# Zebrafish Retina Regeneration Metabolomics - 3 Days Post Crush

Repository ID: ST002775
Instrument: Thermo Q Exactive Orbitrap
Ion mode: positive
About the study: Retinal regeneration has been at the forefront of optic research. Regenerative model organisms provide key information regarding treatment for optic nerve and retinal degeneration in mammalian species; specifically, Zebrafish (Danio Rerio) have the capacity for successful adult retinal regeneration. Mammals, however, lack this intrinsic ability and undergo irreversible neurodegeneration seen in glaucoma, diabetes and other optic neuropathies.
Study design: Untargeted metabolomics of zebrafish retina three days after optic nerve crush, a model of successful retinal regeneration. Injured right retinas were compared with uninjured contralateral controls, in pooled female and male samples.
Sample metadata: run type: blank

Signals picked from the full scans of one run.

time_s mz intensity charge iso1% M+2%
435 95.086 2.9e4 - - -
435 191.127 2.6e4 - - -
436 281.952 5.0e4 - - -
436 329.906 4.0e4 - - -
436 136.076 3.4e4 - - -
436 160.097 3.1e4 - - -
436 166.107 3.1e4 - - -
437 217.112 3.1e4 - - -
439 170.129 4.1e4 - - -
439 104.071 4.0e4 - - -
439 158.117 3.7e4 - - -
439 251.089 3.4e4 - - -
440 113.951 5.4e4 - - -
440 300.907 3.6e4 - - -
441 185.974 5.9e4 - - -
441 151.123 3.3e4 - - -
442 183.976 7.7e4 - - -
442 194.975 6.5e4 - - -
442 147.149 5.7e4 - - -
442 200.023 5.1e4 - - -
442 158.996 2.9e4 - - -
442 221.138 2.9e4 - - -
444 94.066 3.3e4 - - -
445 169.046 6.3e4 - - -
445 161.029 6.0e4 - - -
445 269.954 5.0e4 - - -
445 82.998 4.8e4 - - -
445 101.009 4.5e4 - - -
445 272.952 4.0e4 - - -
445 283.970 3.9e4 - - -
445 252.188 3.6e4 - - -
445 180.159 3.5e4 - - -
445 82.538 3.2e4 - - -
445 177.007 3.1e4 - - -
446 120.056 4.1e4 - - -
446 184.082 4.0e4 - - -
446 208.075 3.3e4 - - -
446 143.019 3.1e4 - - -
446 253.216 3.0e4 - - -
447 232.988 5.9e4 - - -
447 206.027 4.5e4 - - -
448 247.003 4.7e4 - - -
448 111.055 3.2e4 - - -
448 283.263 3.1e4 - - -
448 350.326 2.9e4 - - -
449 180.978 5.4e4 - - -
449 283.224 3.2e4 - - -
449 174.112 2.7e4 - - -
449 219.113 2.6e4 - - -
449 201.148 2.5e4 - - -
450 152.070 3.2e4 - - -
450 261.036 3.0e4 - - -
450 237.977 2.7e4 - - -
451 104.993 5.4e4 - - -
451 234.906 3.3e4 - - -
451 184.973 3.0e4 - - -
451 150.076 2.6e4 - - -
451 85.077 2.5e4 - - -
453 235.012 3.9e4 - - -
453 278.903 3.6e4 - - -
453 222.005 3.4e4 - - -
454 546.487 6.3e4 - - -
454 129.054 3.0e4 - - -
454 213.148 2.9e4 - - -
455 137.096 3.2e4 - - -
455 99.056 3.0e4 - - -
455 548.503 2.7e4 - - -
455 228.195 2.6e4 - - -
455 169.158 2.6e4 - - -
456 232.917 3.2e4 - - -
456 162.058 2.9e4 - - -
456 81.018 2.5e4 - - -
457 150.091 3.1e4 - - -
458 161.969 5.9e4 - - -
458 199.096 3.4e4 - - -
458 131.162 3.2e4 - - -
458 179.063 2.9e4 - - -
458 115.088 2.5e4 - - -
459 309.916 3.9e4 - - -
459 183.988 3.9e4 - - -
459 253.920 3.7e4 - - -
459 115.088 3.4e4 - - -
459 151.123 3.3e4 - - -
459 163.123 2.9e4 - - -
459 350.326 2.7e4 - - -
460 186.986 4.0e4 - - -
460 107.967 3.8e4 - - -
460 237.225 3.2e4 - - -
460 237.184 3.1e4 - - -
460 142.961 2.9e4 - - -
461 259.928 3.5e4 - - -
461 151.131 3.5e4 - - -
461 283.263 3.1e4 - - -
462 234.956 5.1e4 - - -
462 220.891 4.0e4 - - -
462 156.980 3.5e4 - - -
462 172.977 3.4e4 - - -
462 114.956 3.1e4 - - -
462 104.107 3.0e4 - - -
462 154.990 2.7e4 - - -
